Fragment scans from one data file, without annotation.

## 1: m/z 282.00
strong (>30%): 40.000 69.000 115.000 167.000 232.000
